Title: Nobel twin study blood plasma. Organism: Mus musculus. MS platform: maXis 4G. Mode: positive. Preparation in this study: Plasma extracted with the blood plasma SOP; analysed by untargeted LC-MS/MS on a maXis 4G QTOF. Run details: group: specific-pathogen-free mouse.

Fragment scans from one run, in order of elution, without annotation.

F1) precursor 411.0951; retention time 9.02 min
<pre>
411.096 : 1000,
367.917 : 218,
367.353 : 208,
354.651 : 275,
354.354 : 228,
350.260 : 190,
346.660 : 166,
338.214 : 223,
337.206 : 450,
330.141 : 218,
325.100 : 261,
323.227 : 204,
307.114 : 228,
299.671 : 175,
295.081 : 152,
252.007 : 156,
245.072 : 232,
241.909 : 166,
221.090 : 185,
213.045 : 204,
209.074 : 213,
206.970 : 171,
167.025 : 166,
140.073 : 180,
139.008 : 161,
136.929 : 152,
97.103 : 223,
83.088 : 171
</pre>

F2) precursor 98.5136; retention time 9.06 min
<pre>
97.013 : 128,
96.011 : 613,
88.004 : 149,
87.004 : 1000,
83.001 : 131
</pre>

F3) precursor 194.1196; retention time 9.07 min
<pre>
194.121 : 1000,
164.988 : 71,
158.930 : 40,
157.013 : 116,
152.979 : 147,
136.971 : 119,
136.080 : 45,
135.046 : 275,
128.952 : 76,
109.961 : 96,
107.960 : 133,
95.085 : 108
</pre>

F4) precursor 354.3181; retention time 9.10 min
<pre>
354.319 : 689,
350.320 : 347,
349.309 : 413,
331.880 : 262,
331.305 : 1000,
313.314 : 164,
309.233 : 160,
307.069 : 209,
303.136 : 164,
296.918 : 164,
295.277 : 147,
295.192 : 164,
293.166 : 160,
288.924 : 204,
284.886 : 231,
279.229 : 160,
240.985 : 204,
220.886 : 178,
217.104 : 151,
204.964 : 182,
190.855 : 147,
139.077 : 156,
123.041 : 147,
113.079 : 231,
99.064 : 147,
97.099 : 164,
83.087 : 218,
75.027 : 196
</pre>

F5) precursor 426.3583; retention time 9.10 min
<pre>
426.358 : 1000,
408.290 : 155,
407.334 : 68,
394.112 : 104,
394.038 : 149,
389.062 : 146,
381.051 : 70,
361.153 : 59,
357.225 : 56,
344.196 : 138,
342.876 : 54,
342.200 : 85,
341.183 : 93,
336.165 : 127,
334.931 : 99,
323.235 : 93,
293.804 : 85,
244.019 : 130,
233.133 : 76,
229.091 : 79,
205.038 : 104,
196.088 : 82,
190.936 : 79,
175.147 : 85,
165.165 : 87,
163.068 : 115,
131.004 : 104,
85.030 : 118
</pre>

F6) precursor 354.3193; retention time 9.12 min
<pre>
354.322 : 133,
349.239 : 143,
346.948 : 96,
343.283 : 199,
334.954 : 110,
331.305 : 1000,
314.285 : 106,
313.290 : 130,
295.150 : 100,
282.975 : 159,
281.074 : 123,
279.120 : 100,
242.019 : 106,
230.036 : 106,
227.065 : 133,
216.089 : 133,
209.077 : 133,
188.959 : 100,
182.944 : 106,
163.003 : 113,
157.033 : 106,
131.092 : 246,
129.078 : 113,
118.992 : 110,
99.067 : 156,
82.945 : 123,
80.951 : 252,
77.006 : 113
</pre>

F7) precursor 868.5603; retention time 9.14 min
<pre>
868.567 : 1000,
827.513 : 121,
801.424 : 211,
785.813 : 118,
695.873 : 150,
562.323 : 115,
548.954 : 115,
533.873 : 147,
440.236 : 118,
403.198 : 141,
396.885 : 118,
364.925 : 121,
360.197 : 115,
349.006 : 109,
346.834 : 131,
337.244 : 163,
293.761 : 112,
288.832 : 169,
277.213 : 156,
258.105 : 109,
222.023 : 112,
214.082 : 121,
210.862 : 128,
192.107 : 118,
186.087 : 176,
171.101 : 109,
125.001 : 134,
104.108 : 217
</pre>

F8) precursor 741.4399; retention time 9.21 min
<pre>
741.438 : 1000,
739.516 : 18,
738.491 : 11,
737.481 : 12,
669.353 : 13,
601.495 : 13,
586.408 : 16,
554.245 : 11,
546.359 : 13,
486.835 : 11,
472.060 : 12,
404.203 : 12,
379.005 : 11,
367.275 : 14,
331.135 : 18,
312.119 : 11,
290.093 : 12,
279.884 : 11,
272.152 : 11,
271.150 : 45,
249.994 : 11,
184.069 : 18,
173.056 : 13,
165.092 : 11,
133.093 : 11,
126.054 : 11,
104.110 : 27,
89.061 : 29
</pre>

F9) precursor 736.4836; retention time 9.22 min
<pre>
736.486 : 1000,
734.581 : 64,
734.398 : 56,
719.456 : 58,
672.240 : 56,
669.371 : 67,
560.314 : 63,
536.131 : 61,
517.171 : 101,
512.566 : 54,
507.241 : 54,
429.313 : 56,
305.064 : 69,
303.174 : 61,
294.148 : 57,
277.219 : 124,
242.212 : 57,
233.198 : 111,
204.087 : 60,
184.075 : 161,
177.116 : 76,
170.057 : 79,
165.091 : 54,
157.021 : 64,
147.082 : 135,
133.084 : 54,
118.083 : 72,
104.107 : 54
</pre>

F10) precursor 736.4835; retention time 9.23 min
<pre>
736.487 : 1000,
720.968 : 144,
631.294 : 106,
586.837 : 115,
526.726 : 124,
526.245 : 115,
516.160 : 129,
487.272 : 106,
454.885 : 135,
394.741 : 118,
376.229 : 109,
375.161 : 124,
367.266 : 147,
339.110 : 103,
310.296 : 115,
297.181 : 138,
287.151 : 109,
271.152 : 216,
238.895 : 115,
216.029 : 124,
184.074 : 422,
161.044 : 118,
148.086 : 112,
137.092 : 126,
135.981 : 118,
135.083 : 106,
133.088 : 124,
125.002 : 135
</pre>

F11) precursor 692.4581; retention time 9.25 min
<pre>
692.455 : 1000,
648.444 : 54,
588.678 : 51,
572.297 : 56,
534.788 : 42,
516.767 : 42,
450.099 : 57,
365.279 : 46,
349.020 : 55,
346.063 : 52,
327.194 : 42,
315.177 : 44,
303.236 : 42,
277.209 : 82,
272.147 : 43,
233.194 : 104,
205.104 : 48,
199.096 : 42,
190.924 : 42,
185.023 : 47,
184.075 : 78,
170.094 : 45,
135.081 : 96,
133.086 : 97,
121.069 : 93,
104.108 : 44,
89.061 : 103,
86.096 : 51
</pre>

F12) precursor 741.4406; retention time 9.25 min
<pre>
741.441 : 1000,
739.545 : 32,
603.707 : 29,
600.871 : 36,
580.281 : 31,
542.878 : 34,
525.127 : 29,
463.220 : 43,
434.735 : 52,
420.189 : 31,
337.201 : 28,
320.214 : 28,
292.742 : 32,
291.178 : 47,
282.111 : 33,
243.123 : 30,
243.086 : 42,
239.170 : 31,
239.039 : 42,
233.188 : 34,
227.089 : 28,
200.024 : 36,
184.074 : 116,
183.065 : 34,
121.066 : 29,
102.070 : 32,
89.063 : 39,
80.948 : 32
</pre>

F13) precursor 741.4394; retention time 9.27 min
<pre>
741.441 : 1000,
739.476 : 58,
711.486 : 46,
669.366 : 57,
616.999 : 51,
599.506 : 51,
564.840 : 44,
507.235 : 46,
496.250 : 58,
491.254 : 69,
452.834 : 56,
444.917 : 44,
431.009 : 56,
413.221 : 69,
369.148 : 44,
344.872 : 46,
328.822 : 64,
301.095 : 46,
271.149 : 42,
257.131 : 44,
230.977 : 44,
186.085 : 65,
185.077 : 49,
184.074 : 177,
183.103 : 46,
179.107 : 64,
157.985 : 48,
155.016 : 51
</pre>

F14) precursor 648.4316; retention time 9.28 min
<pre>
648.431 : 1000,
609.356 : 59,
577.129 : 61,
572.985 : 71,
352.175 : 54,
337.205 : 71,
325.922 : 62,
321.246 : 112,
301.132 : 54,
278.227 : 79,
277.069 : 56,
255.966 : 57,
253.148 : 109,
233.190 : 165,
219.063 : 61,
217.167 : 61,
210.115 : 71,
205.111 : 116,
197.080 : 56,
193.161 : 62,
184.073 : 151,
177.113 : 93,
170.059 : 68,
169.881 : 70,
150.066 : 54,
133.088 : 56,
131.089 : 89,
87.047 : 53
</pre>

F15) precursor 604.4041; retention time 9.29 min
<pre>
604.402 : 1000,
602.723 : 49,
602.355 : 52,
559.383 : 92,
556.838 : 49,
531.327 : 49,
510.836 : 40,
510.790 : 43,
455.047 : 53,
443.197 : 40,
327.959 : 44,
321.243 : 91,
314.983 : 51,
281.137 : 43,
277.219 : 74,
234.207 : 48,
233.190 : 97,
215.061 : 67,
193.120 : 40,
183.068 : 102,
177.112 : 74,
149.131 : 40,
133.088 : 101,
131.004 : 44,
121.068 : 72,
101.062 : 47,
89.061 : 78,
87.046 : 39
</pre>

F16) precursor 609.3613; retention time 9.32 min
<pre>
609.361 : 1000,
605.879 : 16,
601.577 : 18,
569.489 : 15,
537.256 : 21,
527.430 : 23,
497.724 : 20,
475.224 : 18,
424.252 : 15,
367.258 : 16,
357.158 : 15,
337.204 : 16,
333.165 : 17,
322.184 : 16,
281.077 : 25,
271.115 : 15,
263.133 : 16,
248.014 : 20,
233.190 : 19,
227.135 : 19,
227.091 : 15,
222.819 : 21,
214.913 : 15,
195.096 : 19,
184.073 : 29,
170.055 : 15,
140.067 : 34,
99.045 : 16
</pre>

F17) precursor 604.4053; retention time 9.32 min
<pre>
604.408 : 1000,
601.583 : 132,
559.029 : 122,
547.351 : 128,
524.973 : 115,
507.355 : 139,
498.251 : 142,
496.689 : 125,
459.252 : 125,
432.151 : 153,
356.050 : 139,
331.218 : 125,
308.124 : 135,
277.217 : 347,
254.929 : 132,
234.189 : 135,
233.193 : 233,
217.109 : 160,
184.075 : 174,
181.126 : 135,
177.099 : 128,
170.059 : 115,
165.093 : 167,
147.078 : 271,
135.082 : 122,
119.052 : 125,
117.055 : 128,
89.064 : 260
</pre>

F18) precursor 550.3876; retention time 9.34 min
<pre>
550.387 : 1000,
547.353 : 32,
537.005 : 34,
533.386 : 47,
532.389 : 48,
527.241 : 26,
526.997 : 33,
519.226 : 25,
506.310 : 24,
447.860 : 23,
431.114 : 23,
342.147 : 23,
272.121 : 30,
257.067 : 25,
249.082 : 23,
229.931 : 23,
220.953 : 25,
195.100 : 43,
185.082 : 48,
184.074 : 573,
175.033 : 29,
143.146 : 25,
126.002 : 33,
125.003 : 42,
105.112 : 25,
104.110 : 230,
86.097 : 99
</pre>

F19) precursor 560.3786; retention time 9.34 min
<pre>
560.382 : 1000,
515.344 : 129,
504.363 : 96,
487.201 : 80,
470.726 : 99,
456.875 : 82,
428.773 : 80,
426.219 : 101,
403.225 : 99,
400.773 : 75,
394.681 : 89,
374.060 : 92,
366.269 : 77,
357.241 : 120,
277.214 : 251,
246.025 : 85,
233.190 : 139,
227.134 : 77,
209.054 : 136,
208.864 : 77,
205.111 : 160,
199.096 : 85,
192.096 : 75,
133.087 : 122,
127.866 : 77,
119.050 : 75,
114.951 : 103,
89.058 : 146
</pre>

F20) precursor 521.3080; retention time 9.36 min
<pre>
521.309 : 1000,
519.318 : 20,
518.360 : 19,
507.989 : 13,
506.399 : 12,
492.023 : 10,
489.336 : 14,
478.327 : 13,
472.329 : 11,
459.318 : 11,
448.736 : 11,
432.934 : 11,
394.786 : 10,
393.302 : 10,
360.674 : 12,
350.919 : 12,
335.195 : 14,
329.166 : 11,
324.223 : 11,
312.989 : 9,
303.045 : 13,
289.094 : 11,
243.090 : 12,
239.118 : 11,
216.062 : 14,
184.074 : 107,
125.001 : 9,
104.106 : 47
</pre>

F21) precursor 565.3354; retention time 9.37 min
<pre>
565.334 : 1000,
553.327 : 48,
543.523 : 43,
507.582 : 35,
479.327 : 36,
479.162 : 39,
472.293 : 36,
472.144 : 36,
471.803 : 35,
399.183 : 45,
398.771 : 54,
384.688 : 62,
344.170 : 41,
339.847 : 43,
337.206 : 107,
326.196 : 46,
319.196 : 45,
284.886 : 39,
278.948 : 39,
243.082 : 39,
184.076 : 75,
155.034 : 48,
147.098 : 39,
133.086 : 41,
116.970 : 36,
105.070 : 38,
99.046 : 45,
95.010 : 35
</pre>

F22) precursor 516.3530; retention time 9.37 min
<pre>
516.355 : 1000,
506.769 : 219,
472.321 : 336,
471.339 : 238,
469.236 : 137,
467.177 : 141,
462.274 : 148,
437.188 : 133,
405.242 : 145,
362.234 : 168,
359.214 : 312,
346.218 : 172,
341.253 : 152,
304.900 : 180,
302.981 : 160,
287.928 : 141,
279.090 : 148,
249.043 : 180,
233.190 : 406,
228.911 : 160,
209.122 : 262,
200.944 : 191,
178.117 : 133,
123.043 : 133,
122.036 : 156,
121.065 : 148,
115.947 : 168,
89.061 : 137
</pre>

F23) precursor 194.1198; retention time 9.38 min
<pre>
194.118 : 1000,
190.964 : 74,
183.123 : 98,
180.988 : 112,
177.098 : 69,
176.126 : 105,
172.097 : 102,
170.067 : 90,
169.961 : 100,
167.069 : 109,
155.002 : 45,
153.947 : 95,
152.935 : 129,
149.094 : 64,
147.060 : 79,
138.073 : 57,
135.043 : 371,
109.960 : 195,
108.044 : 93,
104.986 : 60,
100.972 : 79,
95.048 : 38,
84.960 : 74,
83.021 : 60
</pre>

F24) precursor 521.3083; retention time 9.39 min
<pre>
521.308 : 1000,
517.010 : 19,
507.506 : 37,
505.348 : 17,
502.461 : 17,
492.744 : 22,
476.227 : 17,
423.085 : 17,
402.158 : 17,
401.238 : 16,
386.205 : 18,
364.022 : 19,
341.303 : 16,
321.932 : 27,
318.839 : 17,
309.972 : 18,
285.171 : 19,
271.085 : 22,
252.800 : 17,
240.923 : 17,
237.013 : 25,
235.046 : 19,
221.110 : 24,
184.074 : 180,
181.084 : 31,
133.089 : 17,
126.927 : 17,
86.098 : 22
</pre>

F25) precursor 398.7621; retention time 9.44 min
<pre>
397.191 : 188,
387.747 : 176,
377.182 : 164,
375.873 : 156,
343.198 : 156,
340.223 : 136,
339.217 : 364,
338.213 : 336,
337.204 : 1000,
332.127 : 160,
319.196 : 416,
315.348 : 192,
312.928 : 128,
296.262 : 128,
271.172 : 136,
241.025 : 132,
240.094 : 156,
221.044 : 168,
208.945 : 172,
198.183 : 148,
184.075 : 344,
175.154 : 136,
166.058 : 168,
137.099 : 160,
123.081 : 128,
86.098 : 164,
85.067 : 192,
83.085 : 256
</pre>

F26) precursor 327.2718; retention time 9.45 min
<pre>
327.268 : 1000,
325.123 : 165,
316.779 : 117,
307.237 : 151,
303.887 : 223,
297.856 : 151,
268.984 : 175,
267.269 : 146,
260.222 : 199,
254.859 : 180,
249.270 : 117,
240.810 : 204,
224.063 : 214,
214.872 : 199,
213.015 : 107,
207.139 : 155,
204.806 : 223,
194.075 : 223,
184.972 : 112,
154.902 : 117,
139.005 : 151,
128.000 : 126,
123.082 : 121,
118.025 : 146,
107.052 : 126,
95.018 : 413,
84.935 : 160,
77.009 : 315
</pre>

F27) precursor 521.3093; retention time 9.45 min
<pre>
521.315 : 1000,
519.447 : 81,
519.283 : 51,
513.674 : 54,
507.501 : 58,
506.363 : 96,
498.496 : 178,
470.730 : 52,
460.732 : 74,
459.286 : 52,
451.665 : 71,
441.241 : 63,
439.717 : 49,
417.234 : 66,
396.044 : 61,
378.047 : 63,
356.811 : 63,
307.151 : 68,
245.065 : 52,
223.092 : 52,
212.940 : 49,
207.113 : 80,
199.099 : 74,
184.075 : 658,
175.988 : 74,
125.000 : 54,
104.109 : 63,
79.057 : 54
</pre>

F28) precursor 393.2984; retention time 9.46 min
<pre>
393.300 : 1000,
391.284 : 116,
380.280 : 148,
375.233 : 156,
371.302 : 172,
365.241 : 108,
364.878 : 136,
355.200 : 156,
353.292 : 104,
338.141 : 144,
329.992 : 172,
325.140 : 172,
315.107 : 100,
309.014 : 172,
290.945 : 84,
289.831 : 112,
284.187 : 124,
278.204 : 164,
252.124 : 160,
237.107 : 112,
218.160 : 120,
209.039 : 124,
191.068 : 204,
166.870 : 140,
163.079 : 124,
143.110 : 176,
139.006 : 156,
113.138 : 144
</pre>

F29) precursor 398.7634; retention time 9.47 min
<pre>
397.185 : 134,
392.802 : 134,
352.394 : 130,
351.164 : 113,
342.381 : 118,
339.219 : 382,
338.343 : 134,
338.192 : 227,
337.205 : 1000,
337.082 : 143,
328.131 : 134,
319.194 : 273,
306.116 : 126,
280.836 : 164,
264.271 : 126,
252.886 : 109,
247.096 : 134,
212.202 : 143,
209.079 : 151,
205.017 : 143,
186.030 : 147,
184.068 : 139,
163.021 : 198,
135.115 : 139,
127.078 : 164,
111.084 : 164,
109.067 : 122,
86.098 : 374
</pre>

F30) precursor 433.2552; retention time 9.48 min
<pre>
433.258 : 1000,
424.289 : 52,
408.769 : 70,
403.274 : 73,
362.005 : 54,
358.173 : 60,
347.176 : 52,
343.158 : 52,
338.276 : 54,
334.919 : 59,
303.166 : 59,
268.086 : 54,
265.172 : 68,
265.073 : 49,
256.825 : 45,
243.217 : 56,
236.959 : 57,
221.029 : 43,
214.983 : 51,
213.001 : 46,
195.013 : 59,
191.120 : 48,
188.919 : 43,
164.968 : 56,
160.989 : 62,
156.038 : 56,
147.086 : 67,
95.077 : 48
</pre>

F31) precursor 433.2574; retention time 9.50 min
<pre>
419.184 : 552,
389.125 : 463,
369.211 : 731,
350.115 : 463,
339.078 : 522,
331.006 : 612,
321.875 : 478,
313.076 : 492,
305.130 : 492,
301.024 : 478,
265.111 : 537,
264.158 : 552,
255.111 : 552,
251.119 : 552,
239.000 : 478,
209.079 : 746,
184.067 : 478,
182.085 : 716,
181.085 : 642,
179.071 : 552,
179.040 : 627,
152.943 : 492,
139.131 : 463,
137.012 : 507,
125.001 : 1000,
109.065 : 492,
101.060 : 478,
86.100 : 701
</pre>

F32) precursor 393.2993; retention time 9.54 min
<pre>
393.296 : 1000,
376.178 : 94,
371.218 : 107,
369.888 : 127,
369.083 : 110,
359.293 : 167,
351.067 : 100,
350.910 : 120,
333.095 : 117,
328.165 : 134,
313.127 : 117,
309.178 : 127,
301.217 : 110,
276.037 : 87,
262.250 : 120,
235.095 : 134,
226.863 : 107,
224.132 : 120,
222.008 : 87,
209.064 : 134,
194.118 : 94,
181.090 : 87,
142.957 : 147,
125.034 : 137,
113.048 : 94,
110.953 : 110,
83.086 : 147,
80.939 : 181
</pre>

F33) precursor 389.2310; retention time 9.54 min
<pre>
389.231 : 1000,
374.996 : 104,
371.231 : 94,
370.293 : 85,
365.725 : 126,
347.018 : 116,
346.882 : 101,
329.176 : 97,
319.123 : 107,
314.834 : 145,
313.976 : 94,
313.206 : 94,
293.139 : 94,
223.068 : 123,
221.037 : 104,
215.832 : 85,
209.044 : 104,
194.949 : 126,
175.923 : 116,
171.107 : 97,
171.018 : 126,
167.168 : 113,
163.117 : 129,
120.027 : 107,
118.918 : 116,
111.047 : 135,
106.945 : 104,
77.009 : 116
</pre>

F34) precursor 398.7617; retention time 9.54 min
<pre>
398.760 : 708,
397.189 : 417,
377.217 : 495,
375.197 : 320,
362.399 : 485,
360.992 : 408,
354.991 : 388,
339.214 : 631,
338.207 : 427,
337.209 : 1000,
331.222 : 437,
321.244 : 466,
320.202 : 592,
320.152 : 320,
319.196 : 952,
290.932 : 485,
271.119 : 359,
210.157 : 388,
193.200 : 320,
189.045 : 350,
180.959 : 330,
167.142 : 398,
163.076 : 330,
152.894 : 320,
120.999 : 379,
99.989 : 650,
99.083 : 330,
97.102 : 563
</pre>

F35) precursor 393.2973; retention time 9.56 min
<pre>
393.296 : 1000,
383.241 : 99,
368.287 : 92,
368.119 : 88,
359.278 : 127,
353.286 : 78,
353.142 : 113,
335.170 : 117,
315.214 : 92,
306.172 : 99,
303.217 : 127,
299.051 : 99,
263.064 : 131,
262.988 : 81,
253.132 : 78,
250.112 : 71,
248.065 : 120,
221.017 : 99,
217.175 : 117,
216.120 : 148,
207.131 : 78,
207.065 : 152,
196.129 : 127,
175.027 : 117,
167.054 : 134,
165.023 : 141,
158.973 : 102,
123.044 : 67
</pre>

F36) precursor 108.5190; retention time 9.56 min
<pre>
98.016 : 216,
96.011 : 1000,
87.005 : 694,
86.007 : 263,
82.998 : 142,
80.932 : 121
</pre>

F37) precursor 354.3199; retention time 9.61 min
<pre>
354.325 : 378,
350.304 : 94,
334.864 : 134,
332.311 : 268,
331.306 : 1000,
314.300 : 105,
313.293 : 164,
311.281 : 99,
295.279 : 94,
288.864 : 99,
236.129 : 99,
231.126 : 91,
230.139 : 209,
229.009 : 113,
220.117 : 94,
197.077 : 96,
184.079 : 209,
177.160 : 102,
157.023 : 107,
147.086 : 271,
130.074 : 115,
125.005 : 126,
113.078 : 158,
95.089 : 107,
95.017 : 156,
79.013 : 121,
78.012 : 129,
75.028 : 322
</pre>

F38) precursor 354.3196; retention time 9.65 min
<pre>
354.320 : 828,
352.176 : 154,
339.229 : 112,
333.305 : 298,
331.305 : 1000,
331.219 : 137,
314.310 : 112,
313.295 : 326,
294.224 : 133,
267.254 : 144,
256.968 : 98,
230.116 : 105,
198.859 : 126,
191.031 : 172,
189.025 : 109,
168.111 : 154,
167.109 : 109,
164.020 : 126,
149.099 : 140,
148.082 : 182,
147.092 : 112,
135.077 : 98,
131.088 : 151,
121.071 : 126,
103.058 : 116,
93.039 : 126,
77.007 : 214,
75.026 : 302
</pre>

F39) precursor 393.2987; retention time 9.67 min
<pre>
393.295 : 1000,
388.269 : 101,
371.264 : 139,
367.877 : 71,
359.781 : 54,
359.282 : 122,
337.192 : 68,
333.206 : 98,
331.220 : 95,
300.945 : 78,
297.173 : 115,
292.158 : 105,
275.081 : 81,
266.061 : 78,
258.044 : 81,
240.156 : 125,
229.198 : 112,
223.030 : 196,
195.148 : 61,
195.098 : 71,
181.086 : 125,
180.960 : 74,
149.025 : 139,
135.914 : 108,
133.974 : 98,
95.019 : 223,
83.087 : 122
</pre>

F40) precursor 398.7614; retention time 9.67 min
<pre>
397.191 : 113,
379.323 : 152,
379.253 : 139,
369.224 : 132,
357.233 : 155,
351.158 : 103,
339.249 : 97,
338.341 : 116,
338.218 : 106,
337.207 : 1000,
331.215 : 97,
319.190 : 397,
313.203 : 239,
266.002 : 161,
231.155 : 97,
225.932 : 116,
195.049 : 106,
189.048 : 123,
185.075 : 97,
184.075 : 174,
171.105 : 200,
168.073 : 97,
166.057 : 106,
163.013 : 158,
149.012 : 110,
137.095 : 126,
136.999 : 129,
86.098 : 274
</pre>

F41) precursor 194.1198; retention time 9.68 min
<pre>
194.119 : 1000,
188.968 : 77,
178.032 : 81,
177.000 : 141,
176.966 : 113,
175.047 : 113,
172.975 : 211,
153.955 : 99,
151.968 : 116,
149.072 : 81,
146.075 : 155,
145.928 : 88,
136.048 : 116,
135.046 : 166,
135.009 : 70,
134.987 : 141,
116.970 : 99,
107.960 : 113,
98.988 : 134
</pre>

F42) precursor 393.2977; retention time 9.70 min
<pre>
393.298 : 1000,
380.274 : 61,
374.286 : 59,
371.773 : 127,
371.262 : 141,
371.072 : 61,
368.279 : 72,
359.288 : 71,
353.299 : 96,
349.113 : 51,
332.126 : 45,
326.865 : 45,
295.197 : 43,
289.183 : 59,
282.106 : 58,
274.964 : 58,
269.084 : 74,
268.158 : 69,
258.051 : 67,
257.901 : 58,
241.121 : 48,
237.109 : 45,
227.128 : 59,
207.940 : 42,
206.819 : 47,
144.005 : 61,
123.045 : 43,
80.948 : 47
</pre>

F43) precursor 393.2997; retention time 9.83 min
<pre>
393.299 : 1000,
389.275 : 105,
380.775 : 90,
372.263 : 95,
371.770 : 296,
371.272 : 88,
368.284 : 163,
362.263 : 123,
359.261 : 110,
353.270 : 80,
353.191 : 78,
351.034 : 130,
328.155 : 85,
277.169 : 80,
264.266 : 93,
259.048 : 80,
248.243 : 90,
245.226 : 80,
210.095 : 83,
205.041 : 103,
187.125 : 100,
186.039 : 83,
136.933 : 180,
136.111 : 90,
126.023 : 80,
118.923 : 90,
97.063 : 100,
81.963 : 83
</pre>

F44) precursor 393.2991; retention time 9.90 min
<pre>
393.301 : 1000,
391.141 : 83,
381.265 : 67,
380.775 : 76,
374.106 : 70,
371.771 : 145,
371.259 : 138,
365.245 : 54,
336.210 : 54,
335.192 : 139,
317.173 : 132,
313.092 : 48,
290.993 : 52,
285.177 : 97,
276.874 : 48,
267.171 : 94,
262.253 : 61,
248.083 : 60,
236.131 : 55,
227.079 : 52,
216.876 : 57,
215.020 : 68,
191.015 : 64,
184.078 : 107,
181.018 : 48,
143.994 : 48,
139.008 : 51,
136.931 : 51
</pre>

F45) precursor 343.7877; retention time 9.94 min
<pre>
336.983 : 55,
322.735 : 72,
307.272 : 85,
299.851 : 94,
297.906 : 94,
285.809 : 174,
284.105 : 149,
281.897 : 123,
264.267 : 481,
257.079 : 77,
255.112 : 170,
185.076 : 196,
184.078 : 1000,
177.046 : 166,
172.953 : 85,
166.066 : 94,
158.035 : 179,
156.167 : 123,
153.063 : 157,
151.075 : 111,
124.999 : 123,
121.065 : 98,
121.035 : 102,
95.085 : 85,
93.070 : 145,
89.972 : 145,
82.071 : 136
</pre>

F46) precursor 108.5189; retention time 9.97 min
<pre>
104.016 : 141,
96.011 : 909,
95.013 : 305,
87.006 : 1000,
86.007 : 152,
78.001 : 123
</pre>

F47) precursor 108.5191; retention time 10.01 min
<pre>
106.019 : 164,
98.019 : 86,
96.011 : 1000,
87.008 : 357,
86.008 : 167,
78.002 : 138
</pre>

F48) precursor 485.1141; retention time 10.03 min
<pre>
485.115 : 1000,
483.223 : 80,
479.313 : 59,
450.297 : 55,
438.822 : 65,
425.250 : 76,
410.892 : 61,
374.272 : 82,
333.142 : 67,
332.075 : 74,
315.090 : 67,
311.113 : 91,
301.832 : 76,
295.140 : 61,
287.114 : 68,
284.282 : 84,
284.050 : 67,
269.138 : 57,
225.049 : 129,
219.113 : 57,
196.918 : 74,
184.072 : 63,
172.996 : 65,
162.950 : 133,
153.089 : 61,
147.119 : 72,
137.137 : 76,
104.110 : 72
</pre>

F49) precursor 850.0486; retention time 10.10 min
<pre>
809.002 : 180,
808.129 : 41,
808.002 : 1000,
795.294 : 42,
780.538 : 51,
724.923 : 42,
675.984 : 123,
563.970 : 54,
542.491 : 69,
504.335 : 49,
502.322 : 79,
299.921 : 41,
246.923 : 57,
245.933 : 59,
227.926 : 73,
205.007 : 42,
195.101 : 51,
184.074 : 282,
162.946 : 44,
156.091 : 51,
115.078 : 46
</pre>

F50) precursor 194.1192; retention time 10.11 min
<pre>
194.117 : 1000,
176.050 : 99,
175.039 : 68,
172.988 : 65,
171.974 : 143,
170.982 : 99,
169.961 : 177,
168.941 : 112,
153.958 : 65,
152.954 : 47,
151.933 : 112,
149.017 : 121,
135.045 : 426,
111.922 : 75,
107.964 : 174,
100.030 : 140,
99.065 : 112,
83.118 : 53,
80.951 : 99
</pre>

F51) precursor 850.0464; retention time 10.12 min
<pre>
850.045 : 266,
848.511 : 85,
808.984 : 70,
808.946 : 73,
808.086 : 83,
807.997 : 1000,
780.569 : 70,
655.995 : 59,
563.550 : 57,
502.329 : 90,
451.963 : 90,
449.276 : 92,
423.221 : 87,
408.946 : 57,
368.988 : 101,
317.958 : 57,
306.777 : 59,
301.115 : 57,
291.980 : 59,
283.911 : 77,
269.941 : 71,
232.924 : 66,
228.911 : 68,
227.922 : 103,
184.075 : 183,
165.942 : 63,
165.054 : 66,
91.078 : 83
</pre>
